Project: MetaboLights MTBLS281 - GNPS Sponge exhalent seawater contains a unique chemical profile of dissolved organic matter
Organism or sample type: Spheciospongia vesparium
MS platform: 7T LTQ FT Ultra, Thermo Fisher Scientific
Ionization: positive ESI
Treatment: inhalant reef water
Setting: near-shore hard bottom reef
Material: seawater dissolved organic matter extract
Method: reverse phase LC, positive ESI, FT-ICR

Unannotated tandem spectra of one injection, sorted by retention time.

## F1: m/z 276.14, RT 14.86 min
Tall: 258.054
Medium: 230.172; 247.963; 258.975
Short: 216.034; 232.197; 240.157; 244.144; 257.034; 261.265

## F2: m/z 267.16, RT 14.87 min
Tall: 249.081
Medium: 185.043; 203.158; 207.087; 209.094; 221.114; 231.002
Short: 189.128; 239.112; 249.884

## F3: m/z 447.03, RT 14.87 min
Tall: 428.985
Medium: 382.897; 401.125; 411.018; 428.282
Short: 385.179; 400.146; 403.263

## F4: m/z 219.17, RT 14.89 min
Tall: 203.142
Medium: 201.030
Short: 173.017; 191.059

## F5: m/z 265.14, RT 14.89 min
Tall: 247.067
Medium: 219.121; 229.110
Short: 201.138; 205.045; 209.110; 220.978; 223.185; 237.074; 248.035

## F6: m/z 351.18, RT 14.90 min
Tall: 333.102
Medium: 305.046; 315.142
Short: 287.073; 291.074; 306.196; 307.034; 332.200; 334.060

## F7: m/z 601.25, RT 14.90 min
Tall: 583.193
Medium: 472.271; 504.147; 529.067; 541.128; 551.264; 555.147; 565.099; 569.172; 584.108

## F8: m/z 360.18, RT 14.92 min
Tall: 342.108; 343.065
Medium: 314.060; 315.190; 316.098; 341.187
Short: 323.972; 325.159; 330.268; 350.891

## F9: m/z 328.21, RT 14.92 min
Tall: 310.138; 310.987
Medium: 283.063; 292.965
Short: 265.146; 282.063; 296.256; 300.202

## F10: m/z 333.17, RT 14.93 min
Tall: 315.048
Medium: 137.988; 287.152; 297.106
Short: 269.139; 289.059; 316.003

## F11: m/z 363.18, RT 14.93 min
Tall: 345.029
Medium: 317.130; 327.136; 346.085
Short: 285.087; 299.073; 301.135; 303.161; 319.074; 344.174

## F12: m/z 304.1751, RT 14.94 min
Tall: 286.098
Medium: 259.198; 268.246; 285.079; 286.951
Short: 258.205; 260.191; 261.261; 262.103; 276.060

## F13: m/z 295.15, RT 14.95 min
Tall: 277.007
Medium: 249.099; 259.176; 267.152
Short: 231.075; 235.113; 251.115; 253.059; 276.143; 278.121

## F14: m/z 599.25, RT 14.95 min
Tall: 581.196
Medium: 555.200; 582.137
Short: 563.270; 580.394

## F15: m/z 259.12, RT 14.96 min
Tall: 240.924
Medium: 154.989; 172.881; 199.077; 212.997; 226.858; 231.153; 241.994
Short: 214.026; 217.045

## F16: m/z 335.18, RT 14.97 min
Tall: 317.087
Medium: 289.077; 299.051
Short: 271.174; 275.163; 291.186; 307.212; 318.118

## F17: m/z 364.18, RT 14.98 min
Tall: 178.993; 346.175; 347.096
Medium: 160.977; 168.035; 185.983; 319.083; 328.075; 329.108; 345.174

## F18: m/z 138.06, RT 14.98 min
Tall: 109.843; 120.063
Medium: 110.904; 120.927; 122.880
Short: 67.036; 84.008; 93.004

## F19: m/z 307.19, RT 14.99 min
Tall: 289.081
Medium: 261.034; 271.124
Short: 243.090; 247.153; 249.058; 263.118; 279.214; 290.093

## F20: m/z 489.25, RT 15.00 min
Tall: 471.016
Medium: 443.260; 453.123; 472.136
Short: 425.183; 435.171; 441.289; 445.340; 457.182; 471.559

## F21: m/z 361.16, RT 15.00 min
Tall: 343.064
Medium: 315.080; 325.069; 342.230
Short: 297.142; 299.331; 316.068; 317.179; 333.087; 344.192

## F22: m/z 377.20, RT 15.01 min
Tall: 359.069
Medium: 331.165; 341.135; 358.239; 360.055
Short: 289.100; 313.178; 317.138; 333.169; 349.123

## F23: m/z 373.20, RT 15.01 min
Tall: 355.077
Medium: 327.080; 337.211; 356.060
Short: 309.040; 311.145; 313.240; 328.182; 329.184; 341.122

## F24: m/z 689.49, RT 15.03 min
Tall: 671.069
Medium: 643.090; 653.138; 672.183
Short: 617.184; 628.606; 651.152; 653.828; 654.361; 680.858

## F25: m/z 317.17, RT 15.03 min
Tall: 299.116
Medium: 257.117; 271.138; 281.189
Short: 239.069; 243.269; 253.199; 273.143; 274.980; 289.225

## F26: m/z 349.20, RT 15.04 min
Tall: 331.064
Medium: 303.091; 313.195
Short: 285.101; 305.188; 321.226; 332.081

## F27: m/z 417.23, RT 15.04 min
Tall: 399.155
Medium: 353.190; 371.021; 381.124; 400.086
Short: 289.138; 355.163; 373.021; 389.161

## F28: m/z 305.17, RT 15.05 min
Tall: 287.080
Medium: 205.030; 259.077; 269.151
Short: 189.140; 241.130; 245.122; 261.052; 277.042; 288.085

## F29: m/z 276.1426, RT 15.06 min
Tall: 259.021
Medium: 231.074; 235.206
Short: 213.086; 217.143; 233.104; 241.171; 249.180; 260.086

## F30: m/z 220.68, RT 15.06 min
Tall: 202.971
Medium: 175.075; 179.133; 192.084; 201.988
Short: 160.943; 164.079; 178.120; 193.018; 204.176
